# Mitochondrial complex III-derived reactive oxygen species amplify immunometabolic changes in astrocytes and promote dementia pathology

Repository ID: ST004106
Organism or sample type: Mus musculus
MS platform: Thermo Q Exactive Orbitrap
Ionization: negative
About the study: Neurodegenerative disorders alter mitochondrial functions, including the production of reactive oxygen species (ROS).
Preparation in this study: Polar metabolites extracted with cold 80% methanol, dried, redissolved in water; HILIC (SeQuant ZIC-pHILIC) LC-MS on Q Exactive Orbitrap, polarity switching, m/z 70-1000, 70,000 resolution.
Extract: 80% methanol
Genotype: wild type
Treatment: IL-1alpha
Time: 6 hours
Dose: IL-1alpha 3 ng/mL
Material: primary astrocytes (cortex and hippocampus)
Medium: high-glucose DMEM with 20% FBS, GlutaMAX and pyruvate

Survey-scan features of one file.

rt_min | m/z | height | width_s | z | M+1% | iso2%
8.93 | 269.087 | 2.4e5 | 5 | - | - | -
8.93 | 239.077 | 2.2e5 | 18 | - | - | -
8.93 | 171.015 | 1.9e5 | 20 | 1 | 17 | 16
8.93 | 308.098 | 1.9e5 | 10 | - | - | -
8.93 | 218.103 | 1.1e5 | 5 | - | - | -
8.93 | 171.027 | 1.1e5 | 9 | - | - | -
8.93 | 277.073 | 9.6e4 | 7 | - | - | -
8.93 | 198.090 | 8.0e4 | 11 | - | - | -
8.93 | 104.035 | 5.3e4 | 23 | - | - | -
8.93 | 215.022 | 5.0e4 | 16 | - | - | -
8.93 | 192.033 | 4.8e4 | 7 | - | - | -
8.93 | 180.073 | 4.6e4 | 17 | - | - | -
8.93 | 365.169 | 3.7e4 | 6 | - | - | -
8.93 | 178.051 | 3.5e4 | 62 | - | - | -
8.93 | 238.025 | 3.4e4 | 20 | - | - | -
8.93 | 169.098 | 3.3e4 | 50 | - | - | -
8.93 | 205.027 | 3.0e4 | 72 | - | - | -
8.93 | 219.034 | 2.8e4 | 22 | - | - | -
8.93 | 169.050 | 2.4e4 | 27 | - | - | -
8.95 | 116.035 | 3.2e5 | 168 | 1 | 8 | -
8.95 | 263.097 | 2.5e5 | 12 | - | - | -
8.95 | 92.975 | 2.4e5 | 244 | - | - | -
8.95 | 159.015 | 9.6e4 | 28 | - | - | -
8.95 | 203.056 | 6.8e4 | 30 | - | - | -
8.95 | 324.092 | 5.9e4 | 9 | - | - | -
8.95 | 319.142 | 5.8e4 | 8 | - | - | -
8.95 | 182.070 | 5.5e4 | 16 | - | - | -
8.95 | 119.050 | 3.8e4 | 11 | - | - | -
8.95 | 446.136 | 3.4e4 | 9 | - | - | -
8.95 | 199.072 | 3.3e4 | 15 | - | - | -
8.95 | 120.020 | 2.7e4 | 8 | - | - | -
8.95 | 217.021 | 2.5e4 | 9 | - | - | -
8.97 | 403.057 | 2.8e5 | 25 | 1 | 35 | -
8.97 | 149.045 | 2.3e5 | 16 | - | - | -
8.97 | 144.030 | 2.1e5 | 23 | - | - | -
8.97 | 259.129 | 1.8e5 | 11 | - | - | -
8.97 | 261.046 | 1.7e5 | 18 | - | - | -
8.97 | 217.003 | 1.6e5 | 153 | - | - | -
8.97 | 425.177 | 1.6e5 | 10 | - | - | -
8.97 | 464.239 | 1.2e5 | 8 | 1 | 28 | -
8.97 | 383.122 | 9.8e4 | 9 | - | - | -
8.97 | 201.035 | 8.8e4 | 31 | - | - | -
8.97 | 343.049 | 8.8e4 | 25 | - | - | -
8.97 | 443.130 | 8.3e4 | 13 | - | - | -
8.97 | 344.072 | 7.3e4 | 17 | - | - | -
8.97 | 95.014 | 7.2e4 | 16 | - | - | -
8.97 | 278.043 | 5.9e4 | 15 | - | - | -
8.97 | 283.166 | 5.6e4 | 7 | - | - | -
8.97 | 546.229 | 4.3e4 | 11 | - | - | -
8.97 | 225.061 | 4.1e4 | 20 | - | - | -
8.97 | 265.044 | 4.0e4 | 15 | - | - | -
8.97 | 171.077 | 3.4e4 | 20 | - | - | -
8.97 | 141.004 | 3.4e4 | 22 | - | - | -
8.97 | 507.180 | 3.2e4 | 7 | - | - | -
8.97 | 195.015 | 3.2e4 | 20 | - | - | -
8.97 | 525.111 | 3.1e4 | 6 | - | - | -
8.97 | 236.077 | 2.9e4 | 8 | - | - | -
8.97 | 253.018 | 2.7e4 | 25 | - | - | -
8.97 | 463.093 | 2.5e4 | 10 | - | - | -
8.97 | 127.999 | 2.5e4 | 67 | - | - | -
8.99 | 124.991 | 3.1e5 | 5 | - | - | -
8.99 | 442.120 | 1.4e5 | 16 | - | - | -
8.99 | 153.017 | 1.1e5 | 22 | - | - | -
8.99 | 403.070 | 1.0e5 | 26 | - | - | -
8.99 | 213.025 | 9.1e4 | 21 | - | - | -
8.99 | 324.075 | 8.4e4 | 18 | - | - | -
8.99 | 464.089 | 7.0e4 | 21 | - | - | -
8.99 | 205.052 | 6.4e4 | 18 | - | - | -
8.99 | 277.033 | 6.3e4 | 22 | - | - | -
8.99 | 313.026 | 5.3e4 | 27 | - | - | -
8.99 | 83.014 | 4.4e4 | 17 | - | - | -
8.99 | 202.048 | 4.2e4 | 16 | - | - | -
8.99 | 272.054 | 4.1e4 | 16 | - | - | -
8.99 | 284.051 | 3.3e4 | 16 | - | - | -
8.99 | 465.112 | 3.3e4 | 17 | - | - | -
8.99 | 240.080 | 2.7e4 | 16 | - | - | -
8.99 | 141.023 | 2.6e4 | 29 | - | - | -
8.99 | 119.039 | 2.6e4 | 21 | - | - | -
9.01 | 226.083 | 6.6e4 | 11 | - | - | -
9.01 | 524.108 | 4.9e4 | 18 | - | - | -
9.01 | 89.021 | 4.4e4 | 17 | - | - | -
9.01 | 168.066 | 3.1e4 | 102 | - | - | -
9.01 | 300.025 | 2.5e4 | 6 | - | - | -
9.03 | 261.059 | 1.0e5 | 25 | - | - | -
9.03 | 159.102 | 2.6e4 | 99 | - | - | -
9.03 | 242.079 | 2.5e4 | 11 | - | - | -
9.05 | 128.018 | 3.0e4 | 22 | - | - | -
9.05 | 199.097 | 2.8e4 | 46 | - | - | -
9.05 | 114.936 | 2.7e4 | 7 | - | - | -
9.05 | 241.217 | 2.5e4 | 11 | - | - | -
9.07 | 306.968 | 9.2e4 | 16 | - | - | -
9.07 | 185.022 | 5.7e4 | 12 | - | - | -
9.07 | 278.981 | 3.2e4 | 10 | - | - | -
9.07 | 305.054 | 2.8e4 | 14 | - | - | -
9.07 | 217.021 | 2.4e4 | 6 | - | - | -
9.09 | 361.006 | 3.1e4 | 15 | - | - | -
9.09 | 135.050 | 3.0e4 | 38 | - | - | -
9.15 | 175.072 | 3.0e4 | 11 | - | - | -
9.15 | 487.045 | 2.7e4 | 29 | - | - | -
9.15 | 567.050 | 2.5e4 | 24 | - | - | -
9.17 | 427.036 | 4.3e4 | 31 | - | - | -
9.17 | 486.049 | 3.3e4 | 32 | - | - | -
9.17 | 150.023 | 2.6e4 | 9 | - | - | -
9.22 | 168.078 | 1.0e5 | 15 | - | - | -
9.22 | 507.042 | 6.5e4 | 28 | 1 | 38 | -
9.28 | 102.056 | 2.7e5 | 22 | 1 | 4 | -
9.28 | 173.093 | 2.3e5 | 14 | 1 | 7 | -
9.28 | 114.031 | 1.6e5 | 18 | - | - | -
9.28 | 299.048 | 1.1e5 | 18 | - | - | -
9.28 | 238.093 | 9.2e4 | 23 | - | - | -
9.28 | 201.036 | 6.5e4 | 39 | - | - | -
9.28 | 138.031 | 5.3e4 | 31 | - | - | -
9.28 | 158.033 | 4.4e4 | 17 | - | - | -
9.28 | 265.059 | 4.2e4 | 14 | - | - | -
9.28 | 163.061 | 3.7e4 | 22 | - | - | -
9.28 | 220.032 | 3.0e4 | 15 | - | - | -
9.28 | 239.027 | 2.9e4 | 15 | - | - | -
9.30 | 171.066 | 1.5e5 | 22 | - | - | -
9.30 | 178.960 | 3.8e4 | 44 | - | - | -
9.30 | 132.057 | 2.6e4 | 35 | - | - | -
9.32 | 97.004 | 5.6e4 | 19 | - | - | -
9.32 | 145.062 | 4.7e4 | 13 | - | - | -
9.32 | 114.936 | 2.8e4 | 9 | - | - | -
9.32 | 192.033 | 2.8e4 | 28 | - | - | -
9.34 | 239.039 | 1.5e5 | 18 | - | - | -
9.34 | 157.025 | 8.4e4 | 13 | - | - | -
9.34 | 381.051 | 8.1e4 | 18 | - | - | -
9.34 | 173.056 | 2.9e4 | 10 | - | - | -
9.34 | 171.041 | 2.8e4 | 37 | - | - | -
9.34 | 463.054 | 2.6e4 | 18 | - | - | -
9.37 | 323.083 | 3.1e5 | 15 | 1 | 21 | 15
9.37 | 263.062 | 2.4e5 | 15 | 1 | 17 | -
9.37 | 370.140 | 1.1e5 | 10 | - | - | -
9.37 | 260.963 | 5.4e4 | 36 | - | - | -
9.37 | 140.010 | 4.2e4 | 23 | - | - | -
9.37 | 591.012 | 3.8e4 | 27 | - | - | -
9.37 | 321.042 | 3.7e4 | 17 | - | - | -
9.37 | 279.048 | 3.6e4 | 14 | - | - | -
9.37 | 361.039 | 3.1e4 | 17 | - | - | -
9.39 | 172.958 | 2.0e5 | 37 | - | - | -
9.39 | 241.093 | 1.7e5 | 15 | - | - | -
9.39 | 216.099 | 9.4e4 | 13 | - | - | -
9.39 | 405.073 | 8.7e4 | 15 | 1 | 38 | 27
9.39 | 227.077 | 2.9e4 | 14 | - | - | -
9.41 | 285.045 | 1.1e5 | 17 | - | - | -
9.41 | 487.076 | 6.3e4 | 14 | 1 | 38 | 29
9.41 | 209.066 | 4.5e4 | 23 | - | - | -
9.41 | 320.971 | 3.8e4 | 36 | - | - | -
9.41 | 232.979 | 3.6e4 | 36 | - | - | -
9.41 | 284.049 | 3.4e4 | 18 | - | - | -
9.41 | 260.997 | 3.2e4 | 13 | - | - | -
9.41 | 363.022 | 3.2e4 | 13 | - | - | -
9.41 | 367.028 | 3.1e4 | 42 | - | - | -
9.41 | 247.040 | 3.1e4 | 22 | - | - | -
9.41 | 116.934 | 2.8e4 | 27 | - | - | -
9.41 | 181.082 | 2.8e4 | 11 | - | - | -
9.41 | 262.995 | 2.6e4 | 11 | - | - | -
9.43 | 194.906 | 2.3e5 | 26 | - | - | -
9.43 | 208.934 | 8.7e4 | 22 | - | - | -
9.43 | 272.062 | 8.3e4 | 13 | - | - | -
9.43 | 235.953 | 7.4e4 | 10 | - | - | -
9.43 | 447.034 | 5.7e4 | 41 | - | - | -
9.43 | 210.931 | 4.6e4 | 23 | - | - | -
9.43 | 345.065 | 4.3e4 | 18 | - | - | -
9.43 | 405.086 | 3.7e4 | 17 | - | - | -
9.45 | 291.027 | 1.7e5 | 30 | - | - | -
9.45 | 195.906 | 3.6e4 | 26 | - | - | -
9.47 | 239.059 | 5.3e4 | 14 | - | - | -
9.47 | 114.936 | 3.5e4 | 13 | - | - | -
9.47 | 402.974 | 2.5e4 | 32 | - | - | -
9.49 | 170.997 | 1.1e5 | 18 | - | - | -
9.49 | 175.072 | 3.4e4 | 12 | - | - | -
9.49 | 236.971 | 3.4e4 | 38 | - | - | -
9.54 | 245.043 | 1.0e5 | 24 | - | - | -
9.54 | 305.023 | 4.2e4 | 34 | - | - | -
9.56 | 231.978 | 6.8e4 | 11 | - | - | -
9.56 | 231.006 | 6.5e4 | 12 | - | - | -
9.58 | 181.029 | 1.7e5 | 14 | - | - | -
9.58 | 164.038 | 9.1e4 | 19 | - | - | -
9.60 | 101.009 | 2.5e4 | 11 | - | - | -
9.62 | 178.972 | 1.1e5 | 27 | - | - | -
9.62 | 368.124 | 5.8e4 | 15 | - | - | -
9.62 | 89.021 | 4.2e4 | 43 | - | - | -
9.62 | 365.018 | 3.4e4 | 11 | - | - | -
9.62 | 342.966 | 2.7e4 | 31 | - | - | -
9.64 | 223.020 | 1.5e5 | 166 | - | - | -
9.64 | 403.057 | 1.4e5 | 13 | 1 | 37 | 24
9.64 | 403.070 | 1.0e5 | 13 | 1 | 23 | -
9.64 | 343.049 | 6.7e4 | 15 | - | - | -
9.64 | 171.015 | 6.3e4 | 13 | - | - | -
9.64 | 463.078 | 5.5e4 | 14 | 1 | 43 | -
9.64 | 359.023 | 5.0e4 | 14 | - | - | -
9.64 | 283.015 | 3.9e4 | 13 | - | - | -
9.64 | 171.027 | 3.6e4 | 14 | - | - | -
9.64 | 485.061 | 3.4e4 | 10 | - | - | -
9.64 | 118.969 | 3.1e4 | 38 | - | - | -
9.64 | 425.052 | 3.0e4 | 14 | - | - | -
9.64 | 252.066 | 2.9e4 | 13 | - | - | -
9.64 | 441.026 | 2.8e4 | 8 | - | - | -
9.67 | 261.046 | 3.6e5 | 16 | 1 | 14 | 16
9.67 | 369.120 | 2.7e5 | 18 | 1 | 12 | -
9.67 | 243.055 | 2.7e5 | 39 | - | - | -
9.67 | 141.004 | 2.4e5 | 16 | 1 | 15 | 16
9.67 | 261.058 | 1.0e5 | 16 | - | - | -
9.67 | 278.981 | 7.1e4 | 13 | - | - | -
9.67 | 275.054 | 5.4e4 | 14 | - | - | -
9.67 | 201.038 | 5.2e4 | 12 | - | - | -
9.67 | 231.036 | 5.2e4 | 18 | - | - | -
9.67 | 138.031 | 5.0e4 | 6 | - | - | -
9.67 | 85.014 | 3.9e4 | 16 | - | - | -
9.67 | 223.007 | 3.7e4 | 14 | - | - | -
9.67 | 142.025 | 3.0e4 | 6 | - | - | -
9.67 | 397.115 | 2.8e4 | 7 | - | - | -
9.67 | 196.028 | 2.7e4 | 9 | - | - | -
9.67 | 217.040 | 2.6e4 | 21 | - | - | -
9.69 | 321.079 | 1.3e5 | 15 | - | - | -
9.69 | 427.125 | 3.4e4 | 7 | - | - | -
9.69 | 276.039 | 3.3e4 | 13 | - | - | -
9.69 | 302.072 | 2.9e4 | 17 | - | - | -
9.69 | 145.014 | 2.5e4 | 42 | - | - | -
9.69 | 139.007 | 2.4e4 | 31 | - | - | -
9.71 | 153.017 | 5.6e4 | 16 | - | - | -
9.71 | 119.030 | 4.1e4 | 7 | - | - | -
9.71 | 348.086 | 3.5e4 | 9 | - | - | -
9.71 | 120.035 | 2.8e4 | 89 | - | - | -
9.71 | 278.036 | 2.5e4 | 13 | - | - | -
9.73 | 463.093 | 1.3e5 | 17 | - | - | -
9.73 | 187.097 | 1.1e5 | 23 | - | - | -
9.73 | 344.101 | 7.6e4 | 12 | - | - | -
9.73 | 211.039 | 5.4e4 | 8 | - | - | -
9.73 | 293.068 | 4.5e4 | 11 | - | - | -
9.73 | 215.019 | 4.3e4 | 20 | - | - | -
9.73 | 179.014 | 3.7e4 | 29 | - | - | -
9.73 | 462.096 | 3.3e4 | 14 | - | - | -
9.73 | 145.087 | 2.7e4 | 94 | - | - | -
9.75 | 274.177 | 6.1e4 | 11 | - | - | -
9.75 | 540.131 | 4.1e4 | 13 | - | - | -
9.75 | 135.050 | 2.6e4 | 10 | - | - | -
9.77 | 285.082 | 1.3e5 | 11 | - | - | -
9.77 | 480.123 | 4.9e4 | 10 | - | - | -
9.77 | 132.066 | 4.6e4 | 12 | - | - | -
9.77 | 142.025 | 3.6e4 | 7 | - | - | -
9.77 | 454.240 | 3.1e4 | 8 | - | - | -
9.77 | 325.161 | 2.6e4 | 11 | - | - | -
9.79 | 211.083 | 1.3e5 | 22 | - | - | -
9.79 | 217.119 | 5.7e4 | 11 | - | - | -
9.79 | 150.056 | 4.3e4 | 18 | - | - | -
9.79 | 715.229 | 4.1e4 | 7 | - | - | -
9.79 | 349.161 | 3.4e4 | 13 | - | - | -
9.79 | 407.166 | 3.2e4 | 12 | - | - | -
9.79 | 149.035 | 3.1e4 | 19 | - | - | -
9.79 | 145.039 | 3.1e4 | 8 | - | - | -
9.79 | 397.182 | 3.1e4 | 7 | - | - | -
9.79 | 169.087 | 3.0e4 | 7 | - | - | -
9.81 | 203.103 | 1.3e5 | 10 | - | - | -
9.81 | 319.091 | 1.1e5 | 16 | - | - | -
9.81 | 157.061 | 6.8e4 | 106 | - | - | -
9.81 | 78.958 | 3.7e4 | 6 | - | - | -
9.83 | 118.051 | 3.2e5 | 6 | - | - | -
9.83 | 753.282 | 1.6e5 | 11 | 1 | 23 | -
9.83 | 316.097 | 1.3e5 | 26 | - | - | -
9.83 | 460.125 | 7.4e4 | 14 | - | - | -
9.83 | 145.062 | 5.7e4 | 13 | - | - | -
9.83 | 176.035 | 4.8e4 | 61 | - | - | -
9.83 | 220.082 | 4.8e4 | 14 | - | - | -
9.83 | 338.098 | 3.6e4 | 12 | - | - | -
9.83 | 86.033 | 3.0e4 | 25 | - | - | -
9.83 | 215.015 | 2.4e4 | 11 | - | - | -
9.85 | 496.179 | 3.0e5 | 13 | 1 | 22 | -
9.85 | 436.158 | 2.2e5 | 16 | 1 | 18 | -
9.85 | 354.072 | 1.7e5 | 18 | - | - | -
9.85 | 89.027 | 7.3e4 | 26 | - | - | -
9.85 | 328.116 | 7.0e4 | 14 | - | - | -
9.85 | 239.114 | 6.0e4 | 11 | - | - | -
9.85 | 136.991 | 6.0e4 | 59 | - | - | -
9.85 | 119.039 | 5.6e4 | 17 | - | - | -
9.85 | 655.219 | 4.9e4 | 11 | - | - | -
9.85 | 381.187 | 4.8e4 | 11 | - | - | -
9.85 | 169.098 | 4.7e4 | 20 | - | - | -
9.85 | 832.299 | 4.3e4 | 4 | - | - | -
9.85 | 113.028 | 4.0e4 | 19 | - | - | -
9.85 | 149.061 | 3.7e4 | 22 | - | - | -
9.85 | 371.119 | 3.7e4 | 12 | - | - | -
9.85 | 376.137 | 3.7e4 | 6 | - | - | -
9.85 | 366.118 | 3.6e4 | 8 | - | - | -
9.85 | 414.093 | 3.3e4 | 12 | - | - | -
9.85 | 215.092 | 3.1e4 | 30 | - | - | -
9.87 | 212.023 | 2.6e5 | 12 | - | - | -
9.87 | 191.056 | 8.1e4 | 16 | - | - | -
9.87 | 149.024 | 6.1e4 | 65 | - | - | -
9.87 | 79.031 | 5.6e4 | 12 | - | - | -
9.87 | 417.187 | 5.3e4 | 18 | - | - | -
9.87 | 428.108 | 3.9e4 | 11 | - | - | -
9.87 | 257.043 | 3.9e4 | 6 | - | - | -
9.87 | 197.056 | 3.8e4 | 37 | - | - | -
9.87 | 165.019 | 3.2e4 | 101 | - | - | -
9.89 | 189.088 | 2.8e5 | 10 | - | - | -
9.89 | 137.986 | 2.7e5 | 67 | - | - | -
9.89 | 245.114 | 2.2e5 | 11 | - | - | -
9.89 | 171.006 | 2.0e5 | 14 | - | - | -
9.89 | 318.095 | 1.4e5 | 11 | - | - | -
9.89 | 161.056 | 1.2e5 | 11 | - | - | -
9.89 | 308.098 | 1.1e5 | 18 | - | - | -
9.89 | 253.009 | 9.1e4 | 17 | - | - | -
9.89 | 830.321 | 7.7e4 | 11 | - | - | -
9.89 | 346.126 | 7.2e4 | 14 | - | - | -
9.89 | 341.119 | 6.1e4 | 7 | - | - | -
9.89 | 311.098 | 5.1e4 | 17 | - | - | -
9.89 | 529.174 | 4.8e4 | 8 | - | - | -
9.89 | 212.053 | 4.7e4 | 11 | - | - | -
9.89 | 469.167 | 4.2e4 | 12 | - | - | -
9.89 | 170.082 | 3.3e4 | 13 | - | - | -
9.91 | 644.267 | 7.6e4 | 8 | - | - | -
9.91 | 166.062 | 4.9e4 | 22 | - | - | -
9.91 | 165.030 | 4.6e4 | 13 | - | - | -
9.91 | 114.936 | 4.5e4 | 10 | - | - | -
9.91 | 162.031 | 3.6e4 | 45 | - | - | -
9.91 | 125.900 | 3.0e4 | 11 | - | - | -
9.91 | 139.040 | 2.9e4 | 8 | - | - | -
9.93 | 311.109 | 2.4e5 | 8 | - | - | -
9.93 | 113.020 | 4.3e4 | 10 | - | - | -
9.93 | 188.056 | 3.8e4 | 11 | - | - | -
9.93 | 150.019 | 3.4e4 | 11 | - | - | -
9.95 | 131.046 | 3.5e5 | 10 | - | - | -
9.95 | 132.030 | 2.4e5 | 12 | - | - | -
9.95 | 283.113 | 1.0e5 | 8 | - | - | -
9.95 | 272.073 | 8.8e4 | 11 | - | - | -
9.95 | 141.980 | 7.9e4 | 13 | - | - | -
9.95 | 162.041 | 7.6e4 | 10 | - | - | -
9.95 | 290.088 | 6.5e4 | 6 | - | - | -
9.95 | 122.072 | 5.6e4 | 11 | - | - | -
9.95 | 517.164 | 5.3e4 | 10 | - | - | -
9.95 | 399.131 | 5.1e4 | 11 | - | - | -
9.95 | 91.778 | 4.5e4 | 7 | - | - | -
9.95 | 246.117 | 4.3e4 | 8 | - | - | -
9.95 | 217.019 | 4.2e4 | 26 | - | - | -
9.95 | 171.041 | 3.7e4 | 13 | - | - | -
9.95 | 328.125 | 3.7e4 | 10 | - | - | -
9.97 | 212.065 | 2.6e5 | 14 | - | - | -
9.97 | 107.035 | 1.1e5 | 13 | - | - | -
9.97 | 281.124 | 5.1e4 | 26 | - | - | -
9.97 | 123.028 | 4.1e4 | 135 | - | - | -
9.97 | 133.052 | 3.5e4 | 16 | - | - | -
9.99 | 134.025 | 3.1e4 | 10 | - | - | -
9.99 | 182.063 | 2.7e4 | 16 | - | - | -
10.01 | 113.020 | 4.6e4 | 25 | - | - | -
10.03 | 375.153 | 2.4e5 | 12 | - | - | -
10.03 | 154.055 | 9.9e4 | 8 | - | - | -
10.03 | 118.084 | 8.1e4 | 11 | - | - | -
10.03 | 345.142 | 4.7e4 | 13 | - | - | -
10.03 | 179.118 | 4.1e4 | 25 | - | - | -
10.03 | 118.031 | 2.9e4 | 17 | - | - | -
10.03 | 155.035 | 2.9e4 | 16 | - | - | -
10.05 | 305.103 | 1.5e5 | 14 | - | - | -
10.05 | 271.102 | 1.1e5 | 13 | - | - | -
10.05 | 411.164 | 1.0e5 | 10 | - | - | -
10.05 | 307.113 | 1.0e5 | 11 | - | - | -
10.05 | 241.081 | 9.2e4 | 38 | - | - | -
10.05 | 150.049 | 8.0e4 | 37 | - | - | -
10.05 | 202.083 | 6.5e4 | 11 | - | - | -
10.05 | 307.103 | 6.1e4 | 13 | - | - | -
10.05 | 330.140 | 5.8e4 | 11 | - | - | -
10.05 | 118.041 | 5.4e4 | 10 | - | - | -
10.05 | 139.999 | 4.2e4 | 23 | - | - | -
10.05 | 390.147 | 3.0e4 | 7 | - | - | -
10.07 | 298.128 | 2.1e5 | 14 | - | - | -
10.07 | 322.082 | 1.7e5 | 11 | - | - | -
10.07 | 118.045 | 1.5e5 | 16 | - | - | -
10.07 | 228.064 | 1.2e5 | 20 | - | - | -
10.07 | 118.043 | 9.4e4 | 11 | - | - | -
10.07 | 309.131 | 5.4e4 | 11 | - | - | -
10.07 | 197.022 | 5.4e4 | 25 | - | - | -
10.07 | 126.028 | 5.1e4 | 35 | - | - | -
10.09 | 179.064 | 2.0e5 | 30 | - | - | -
10.09 | 135.024 | 1.7e5 | 11 | - | - | -
10.09 | 118.018 | 1.0e5 | 7 | - | - | -
10.09 | 154.067 | 1.0e5 | 17 | - | - | -
10.09 | 118.042 | 7.1e4 | 8 | - | - | -
10.09 | 136.051 | 6.4e4 | 17 | - | - | -
10.09 | 118.059 | 6.1e4 | 13 | - | - | -
10.09 | 155.010 | 5.9e4 | 12 | - | - | -
10.09 | 179.070 | 4.5e4 | 14 | - | - | -
10.09 | 89.002 | 2.9e4 | 17 | - | - | -
10.09 | 151.061 | 2.8e4 | 8 | - | - | -
10.09 | 180.030 | 2.7e4 | 13 | - | - | -
10.11 | 73.029 | 2.2e5 | 45 | - | - | -
10.11 | 83.014 | 2.1e5 | 35 | - | - | -
10.11 | 401.102 | 9.6e4 | 12 | - | - | -
10.11 | 177.078 | 8.7e4 | 50 | - | - | -
10.11 | 157.014 | 6.8e4 | 20 | - | - | -
10.11 | 180.066 | 6.4e4 | 14 | - | - | -
10.11 | 216.027 | 6.2e4 | 13 | - | - | -
10.11 | 414.147 | 5.4e4 | 6 | - | - | -
10.13 | 546.171 | 3.4e5 | 17 | - | - | -
10.13 | 230.052 | 3.3e5 | 16 | - | - | -
10.13 | 246.046 | 2.6e5 | 11 | 1 | 17 | -
10.13 | 200.041 | 2.3e5 | 13 | - | - | -
10.13 | 259.091 | 2.3e5 | 11 | - | - | -
10.13 | 295.102 | 2.2e5 | 11 | - | - | -
10.13 | 162.077 | 2.2e5 | 13 | - | - | -
